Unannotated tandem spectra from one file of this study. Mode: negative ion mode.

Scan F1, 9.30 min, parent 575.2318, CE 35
182.0416	44
183.0453	3
311.0962	100
312.0997	13
558.1685	10

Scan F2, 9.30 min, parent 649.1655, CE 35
291.0790	3
335.0727	100
336.0764	10
363.0658	4
363.2028	4
385.0236	3
473.1060	3

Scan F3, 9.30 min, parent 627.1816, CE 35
313.0887	100
314.0924	12
364.0096	5
365.0174	2
470.1977	4
565.2158	3
581.1893	16
582.1926	4

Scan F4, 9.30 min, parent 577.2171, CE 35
263.1241	3
313.0816	100
313.1176	6
314.0851	12
316.0606	5
442.1053	6
534.1857	41
541.1588	3
558.1677	25
559.1707	58
560.1718	13

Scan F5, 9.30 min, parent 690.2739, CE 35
250.0903	4
263.1234	9
404.1762	12
426.1384	100
427.0516	9
427.1413	14
549.2418	7

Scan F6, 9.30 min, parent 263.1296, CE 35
145.0490	100
245.0265	7
245.0503	7

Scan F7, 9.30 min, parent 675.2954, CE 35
411.1599	100
412.1632	15

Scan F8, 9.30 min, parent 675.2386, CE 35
411.0638	100
412.0227	3

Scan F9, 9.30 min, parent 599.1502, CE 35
263.1030	3
291.0480	2
313.0917	2
317.0750	2
335.0385	100
336.0425	9
423.1045	2

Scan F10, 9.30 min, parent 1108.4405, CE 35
536.1770	12
580.1705	100
581.1737	18
844.3040	88
845.3072	35

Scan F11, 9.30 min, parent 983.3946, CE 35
404.1739	69
405.1772	8
411.1575	2
430.1556	9
434.1274	5
452.1394	60
453.1429	7
549.2395	28
550.2428	6
571.2234	2
690.2916	100
691.2949	22
697.2754	35
698.2788	7
716.2680	2
719.2663	3

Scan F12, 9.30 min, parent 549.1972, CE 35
263.0984	100
531.0601	2
531.1409	2

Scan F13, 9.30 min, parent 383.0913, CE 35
145.0772	4
207.0873	2
263.1303	100
264.1339	12
265.0378	2
303.0426	5
319.0385	10
337.0610	13
346.0603	9
347.0628	5
353.1590	16
365.0256	3
365.0531	2
365.0772	6
366.1133	3

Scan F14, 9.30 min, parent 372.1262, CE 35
113.0321	38
123.0412	2
138.0662	8
148.0515	4
175.0385	29
181.0521	2
193.0509	3
195.0649	3
195.0814	2
196.0772	100
197.0809	7
197.0970	3
255.0512	2
329.1516	8
355.0914	4

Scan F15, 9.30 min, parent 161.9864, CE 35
81.9458	100

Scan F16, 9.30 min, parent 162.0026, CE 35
81.9587	100

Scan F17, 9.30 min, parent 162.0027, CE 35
81.9465	100

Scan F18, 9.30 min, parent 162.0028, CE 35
82.0294	100

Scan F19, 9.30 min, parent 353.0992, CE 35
113.0238	67
127.0506	10
128.0345	6
145.0613	44
152.9776	6
173.0449	10
175.0243	49
176.9510	12
177.0188	13
178.0502	8
179.0343	6
187.0719	12
190.0505	16
208.0610	5
217.9307	36
263.1034	100
264.1067	13
291.0293	6
291.0986	5
307.0675	15
308.9681	5
318.1098	10
334.1044	17
334.1406	10
334.9891	44
335.0884	29
335.9919	6
336.1200	50

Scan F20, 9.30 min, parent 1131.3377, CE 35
468.0459	3
580.1246	7
581.1314	21
582.1346	3
602.1070	5
603.1138	32
604.1168	4
845.2430	5
866.2198	11
867.2241	100
868.2269	26

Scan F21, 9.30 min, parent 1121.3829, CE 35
549.1947	100
550.1979	15
571.1768	2
835.2865	11
836.2877	2
857.2678	3

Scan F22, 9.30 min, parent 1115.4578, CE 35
565.2046	12
587.1885	7
829.3383	100
830.3416	29
833.3099	2
851.3222	60
852.3256	18

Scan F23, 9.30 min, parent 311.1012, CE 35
181.9814	100

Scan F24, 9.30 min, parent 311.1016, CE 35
181.9935	100

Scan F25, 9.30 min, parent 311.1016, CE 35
182.0249	100

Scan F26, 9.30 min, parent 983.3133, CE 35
404.1423	67
405.1455	7
411.1253	2
430.1219	9
434.0926	4
452.1036	61
453.1065	6
549.1949	29
550.1982	4
571.1770	2
690.2351	100
691.2382	17
697.2182	35
698.2209	6
719.2043	5
720.0430	2

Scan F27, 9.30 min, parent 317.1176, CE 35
85.0367	8
95.0220	14
99.0174	5
103.0126	3
113.0343	100
114.0377	4
129.0308	3
138.9849	2
141.0682	3
145.0749	5
157.0284	3
175.0407	29
182.9790	10
183.0029	2
193.0530	3
198.9993	33
199.9834	7
200.9914	30
226.9970	7
237.0987	2
245.9001	2
272.0510	4
273.0585	13
274.0409	3
274.0663	58
299.0403	13
299.1055	3
300.1269	7

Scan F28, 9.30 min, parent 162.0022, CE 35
82.0376	100
98.0341	2
101.9753	2

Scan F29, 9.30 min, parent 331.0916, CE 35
263.0674	100

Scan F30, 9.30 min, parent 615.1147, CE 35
246.9920	10
248.9712	3
289.0025	5
319.0606	18
351.0027	23
355.0605	5
357.0399	6
361.0713	8
373.0713	68
374.0747	8
375.0507	21
375.0868	5
387.0866	4
397.0713	11
401.0663	5
415.0818	100
416.0850	14
417.0609	5
421.0715	5
433.0925	4
439.0818	79
440.0851	12
459.0712	4
477.0821	83
478.0855	10
571.1240	11
597.1028	10
598.0869	10
